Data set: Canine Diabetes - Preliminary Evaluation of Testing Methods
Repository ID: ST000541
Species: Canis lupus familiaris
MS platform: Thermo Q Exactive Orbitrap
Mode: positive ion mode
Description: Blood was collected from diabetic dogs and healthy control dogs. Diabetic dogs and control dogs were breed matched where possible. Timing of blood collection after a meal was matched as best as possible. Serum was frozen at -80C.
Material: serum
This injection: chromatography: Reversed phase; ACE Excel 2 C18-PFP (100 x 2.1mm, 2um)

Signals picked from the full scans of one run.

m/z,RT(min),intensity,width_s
83.5168,9.63,2.3e5,4
345.2262,9.63,2.1e5,2
82.0220,9.64,6.5e5,1
82.5371,9.64,3.3e5,1
103.0365,9.65,2.3e5,132
95.0438,9.66,3.0e5,10
286.2005,9.66,2.2e5,2
90.5067,9.66,3.4e5,6
102.0065,9.66,2.9e5,3
82.0221,9.67,6.2e5,2
79.0177,9.68,2.2e5,1
295.1508,9.69,3.3e5,3
82.5371,9.69,3.3e5,3
83.5168,9.69,2.2e5,1
233.1741,9.69,3.2e5,4
193.9731,9.69,1.9e5,88
82.0220,9.70,6.7e5,1
79.0178,9.70,2.4e5,1
255.1563,9.70,2.2e5,4
82.5371,9.70,3.3e5,1
90.5067,9.71,3.2e5,4
147.0619,9.71,2.9e5,13
82.0221,9.71,6.5e5,1
146.0597,9.72,5.2e5,2
82.5371,9.73,3.3e5,1
83.5168,9.73,2.1e5,1
92.5223,9.74,3.9e5,72
135.0801,9.75,3.4e5,2
233.0777,9.75,1.1e6,2
149.0593,9.75,2.0e5,3
211.0959,9.75,1.9e5,2
82.5371,9.77,3.4e5,6
89.5066,9.79,1.4e6,2
82.0220,9.79,6.3e5,1
286.2005,9.80,1.8e5,3
295.1509,9.81,1.9e5,2
79.0178,9.82,2.3e5,2
90.5066,9.83,3.5e5,1
79.0178,9.83,2.7e5,2
82.5371,9.84,3.3e5,3
162.0672,9.84,3.8e5,2
83.5168,9.84,2.2e5,3
203.1272,9.85,2.1e5,2
82.0220,9.85,6.0e5,2
130.0649,9.85,2.4e5,2
83.5168,9.86,2.2e5,2
327.2155,9.87,2.7e5,2
363.2154,9.88,2.8e5,2
79.0177,9.88,2.2e5,2
231.0757,9.90,6.5e5,2
89.5066,9.90,1.4e6,2
102.0064,9.90,3.2e5,12
83.5168,9.90,2.3e5,2
442.3363,9.91,2.0e5,5
183.1011,9.91,9.7e5,2
249.1089,9.91,8.7e5,2
174.0671,9.91,7.9e5,2
153.5539,9.91,3.5e5,2
209.1165,9.91,2.2e5,2
223.1686,9.92,4.1e5,3
82.5371,9.93,3.7e5,4
90.5067,9.93,3.4e5,1
222.1458,9.93,3.4e5,8
327.2155,9.93,2.4e5,2
82.5371,9.94,3.3e5,5
82.0221,9.95,6.1e5,9
83.5168,9.95,2.1e5,2
207.1010,9.95,3.7e5,2
90.5067,9.96,3.6e5,2
216.1587,9.98,3.4e5,2
279.1562,9.99,1.8e5,2
102.0078,9.99,2.1e5,1
79.0177,9.99,2.5e5,3
361.1056,9.99,1.8e5,3
194.0519,10.00,9.4e5,2
172.0572,10.00,9.0e5,2
119.0489,10.00,5.3e5,2
273.0748,10.00,4.9e5,2
304.1144,10.00,3.4e5,2
152.5603,10.00,2.3e5,2
224.1276,10.00,2.1e5,2
123.0439,10.00,1.1e6,2
147.0437,10.00,4.7e5,2
200.1639,10.00,4.0e5,10
201.5699,10.00,3.5e5,3
175.5353,10.00,3.2e5,2
346.0698,10.00,3.0e5,2
223.0489,10.00,2.9e5,2
601.2057,10.00,2.6e5,2
305.0433,10.00,2.6e5,2
607.2220,10.00,2.5e5,1
326.0961,10.00,2.3e5,2
377.0780,10.00,2.2e5,2
159.5301,10.00,4.7e5,3
107.0484,10.00,2.6e5,2
164.0683,10.00,2.6e5,3
366.0848,10.00,2.5e5,3
402.1324,10.00,2.5e5,3
498.2875,10.00,1.8e5,3
277.0263,10.00,1.7e5,2
180.0435,10.01,4.6e5,3
230.1745,10.01,4.1e5,2
90.5066,10.01,3.1e5,1
516.2981,10.01,2.1e5,3
252.1562,10.01,3.2e5,2
212.1637,10.01,2.0e5,2
79.0177,10.01,2.1e5,2
377.1849,10.02,1.9e5,2
90.5067,10.02,4.1e5,2
95.0437,10.02,2.7e5,8
89.5066,10.03,1.3e6,2
169.1218,10.03,2.0e5,27
265.0810,10.03,4.5e5,2
216.1952,10.03,1.8e5,2
83.5168,10.03,2.3e5,4
221.0916,10.03,1.7e5,4
263.1609,10.04,2.2e5,3
223.1685,10.04,2.5e5,5
227.0693,10.04,1.9e5,2
83.5168,10.05,2.2e5,1
89.5066,10.06,1.4e6,2
237.1090,10.06,2.1e5,2
89.5066,10.07,1.3e6,2
90.5067,10.07,4.3e5,1
195.1374,10.09,3.1e5,2
79.0178,10.09,2.1e5,6
82.0221,10.10,5.8e5,2
88.0756,10.10,2.6e5,2
91.5044,10.10,1.7e5,6
89.5066,10.11,1.4e6,1
90.5067,10.11,4.1e5,2
95.0437,10.11,2.6e5,3
102.0608,10.11,3.5e5,40
89.5066,10.12,1.4e6,1
90.5067,10.12,4.3e5,1
82.5371,10.13,3.3e5,10
88.0756,10.13,2.4e5,3
79.0177,10.14,2.1e5,1
91.5044,10.14,1.7e5,3
82.0221,10.14,6.5e5,2
95.0438,10.15,3.0e5,9
104.5318,10.15,1.9e5,57
208.0388,10.15,5.2e5,305
213.1456,10.16,5.9e5,2
191.1636,10.16,4.5e5,2
311.1456,10.16,2.0e5,2
90.5067,10.17,4.6e5,3
209.1166,10.17,3.6e5,2
347.2293,10.17,2.1e5,1
143.1063,10.17,1.8e5,16
89.5066,10.18,1.4e6,3
82.0221,10.19,6.4e5,3
79.0178,10.19,2.1e5,1
83.5168,10.20,2.3e5,9
82.0220,10.21,6.1e5,2
102.0068,10.22,3.0e5,3
79.0178,10.22,2.2e5,9
82.5371,10.22,3.2e5,3
91.5044,10.22,1.8e5,3
90.5067,10.24,4.7e5,4
89.5066,10.25,1.4e6,5
99.0138,10.25,2.0e5,6
82.5371,10.25,2.8e5,1
90.5067,10.26,5.0e5,1
82.0221,10.27,6.0e5,3
83.5168,10.27,2.3e5,7
90.5067,10.28,4.5e5,1
102.0062,10.28,3.2e5,4
82.5371,10.28,3.1e5,2
221.0915,10.28,1.7e5,2
193.9731,10.29,2.0e5,50
91.5044,10.29,2.2e5,5
82.0221,10.30,6.1e5,2
102.0626,10.32,2.2e5,1
311.1456,10.32,2.0e5,3
225.6110,10.33,3.8e5,2
82.5371,10.33,3.2e5,2
188.0702,10.33,2.7e5,2
95.0438,10.33,2.6e5,3
500.3782,10.33,2.1e5,5
317.2102,10.33,8.2e5,2
388.2682,10.33,6.5e5,2
393.2236,10.33,4.9e5,2
370.2583,10.33,1.8e5,2
82.0221,10.33,5.7e5,2
83.5168,10.34,2.0e5,2
89.5066,10.35,1.2e6,1
79.0178,10.35,2.1e5,2
82.5370,10.36,3.0e5,1
83.5168,10.37,2.0e5,1
89.5066,10.38,1.3e6,2
82.0221,10.38,6.4e5,2
313.1976,10.38,1.9e5,4
387.2727,10.38,1.8e5,2
427.2654,10.38,1.7e5,2
82.5371,10.38,3.1e5,3
291.2157,10.38,2.2e5,4
83.5168,10.39,2.5e5,1
79.0178,10.40,2.0e5,4
89.5066,10.41,1.2e6,2
